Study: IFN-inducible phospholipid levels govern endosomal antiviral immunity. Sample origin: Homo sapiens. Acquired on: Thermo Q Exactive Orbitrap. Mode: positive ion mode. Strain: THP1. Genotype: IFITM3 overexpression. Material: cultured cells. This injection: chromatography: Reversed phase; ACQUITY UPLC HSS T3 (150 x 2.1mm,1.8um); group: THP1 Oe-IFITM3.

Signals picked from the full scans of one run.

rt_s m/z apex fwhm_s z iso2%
471 229.1801 1.5e4 5 - -
471 133.1443 1.5e4 246 - -
471 208.1697 1.3e4 4 - -
471 399.3260 7.6e4 6 1 -
471 182.1905 3.7e4 34 1 -
471 417.3364 2.9e4 5 - -
471 439.3184 2.5e4 6 - -
471 334.3103 2.4e4 9 - -
471 463.3780 2.4e4 6 - -
472 222.2257 1.9e5 169 - -
472 235.2499 2.6e4 18 - -
472 250.2512 2.1e4 94 - -
472 249.2430 1.9e4 17 - -
472 885.5487 1.9e4 4 - -
472 127.1281 1.5e4 59 - -
473 388.3938 2.8e5 13 1 4
473 328.3212 6.9e4 5 - -
473 155.1480 2.8e4 46 - -
473 350.3034 2.1e4 4 - -
473 448.3636 1.9e4 5 - -
473 193.1913 1.8e4 158 - -
474 904.6932 4.6e4 4 1 -
474 237.2448 3.1e4 143 - -
474 453.3186 3.0e4 8 - -
475 431.3372 1.5e4 8 - -
476 141.1329 2.3e4 16 - -
476 480.4262 2.1e4 4 - -
476 887.5638 3.9e4 5 1 -
478 339.2872 2.5e5 4 1 -
478 317.3052 2.0e4 5 - -
478 860.6670 4.6e4 4 1 -
478 132.1333 3.4e4 14 - -
480 207.2069 2.1e5 159 1 -
480 885.5486 3.9e4 4 1 -
480 155.1489 2.3e4 7 - -
480 133.1356 2.0e4 276 - -
480 403.4259 1.7e4 25 - -
480 210.1350 1.4e4 173 - -
480 242.2480 1.3e4 48 - -
480 329.2427 6.1e4 5 - -
480 286.3105 4.4e4 38 - -
480 516.3559 4.2e4 5 - -
480 131.1545 3.7e4 297 - -
480 134.0999 3.7e4 301 - -
480 458.3025 3.4e4 5 - -
480 411.2458 2.3e4 4 - -
480 127.1280 1.5e4 7 - -
480 465.2262 1.4e4 4 - -
481 401.3414 3.9e4 7 1 -
482 816.6407 4.7e4 5 1 -
483 284.2948 2.2e4 27 - -
484 423.3082 7.2e4 5 1 -
484 365.3028 4.2e4 5 - -
484 879.5585 2.2e4 4 - -
484 418.3529 1.9e4 4 - -
484 257.2113 1.6e4 6 - -
485 383.3154 2.9e4 5 - -
485 127.1269 2.0e4 55 - -
485 772.6144 5.3e4 5 1 -
485 774.5638 2.6e4 6 1 -
487 931.5904 4.4e4 7 1 -
487 132.1335 3.5e4 14 - -
487 155.1481 3.0e4 36 - -
487 903.5590 2.6e4 5 1 -
487 358.3680 2.2e4 9 - -
487 953.5711 1.4e4 4 - -
489 332.2920 4.0e4 7 - -
489 881.5738 2.0e4 4 - -
489 368.3636 1.5e4 4 - -
489 249.2644 1.7e4 25 - -
490 728.5883 4.8e4 4 1 -
491 381.2976 2.2e5 5 1 -
491 312.3625 3.6e4 33 - -
491 341.3052 2.4e4 5 - -
491 397.2715 1.9e4 5 - -
491 359.3157 1.8e4 5 - -
491 466.9107 1.4e4 66 - -
492 905.5742 5.6e4 5 1 -
492 927.5554 1.9e4 5 - -
492 920.5852 1.7e4 9 - -
492 925.5401 1.6e4 9 - -
492 746.5323 1.6e4 13 - -
492 879.5591 1.6e4 4 - -
492 824.5278 1.4e4 5 - -
494 684.5620 5.0e4 5 - -
494 132.1332 3.7e4 93 - -
496 472.4113 2.6e4 4 - -
496 278.2885 1.4e4 64 - -
496 459.3946 1.5e4 4 - -
496 770.5311 1.4e4 11 - -
497 423.3230 2.2e4 5 - -
499 336.3261 1.8e5 4 1 -
499 358.3081 2.8e4 4 - -
499 319.2996 2.0e4 4 - -
500 399.3470 8.2e4 7 1 -
500 421.3285 6.9e4 5 1 -
500 640.5359 5.4e4 5 1 -
500 441.3939 2.6e4 5 - -
500 788.5440 1.6e4 8 - -
500 532.9403 1.5e4 80 - -
